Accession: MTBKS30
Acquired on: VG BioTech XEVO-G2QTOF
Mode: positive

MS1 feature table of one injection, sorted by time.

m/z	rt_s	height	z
179.992	767	3.8e2	-
345.922	767	2.8e2	-
183.958	767	2.8e2	-
399.042	767	7.0e2	-
145.049	767	5.9e2	-
85.027	767	4.0e2	-
393.059	767	3.6e2	-
300.901	767	3.4e2	-
157.977	767	3.3e2	-
166.087	767	2.9e2	-
160.026	767	6.9e2	-
218.980	767	4.0e2	-
284.990	767	3.4e2	-
176.966	767	5.4e2	-
225.195	767	4.5e2	-
447.045	767	3.8e2	-
225.988	767	3.7e2	-
221.537	767	3.8e2	-
447.032	767	3.3e2	-
116.071	767	3.3e2	-
290.018	767	2.7e2	-
157.973	767	4.0e2	-
161.023	767	4.0e2	-
382.931	767	3.3e2	-
314.904	767	3.2e2	-
341.905	767	3.1e2	-
278.017	767	2.8e2	-
153.958	767	5.1e2	-
147.077	767	3.9e2	-
95.044	767	3.5e2	-
182.026	767	3.5e2	-
241.051	767	3.0e2	-
172.986	767	2.9e2	-
98.962	768	4.1e2	-
295.887	768	4.1e2	-
126.972	768	4.0e2	-
263.895	768	3.6e2	-
144.957	768	3.2e2	-
73.530	768	3.0e2	-
273.892	768	2.8e2	-
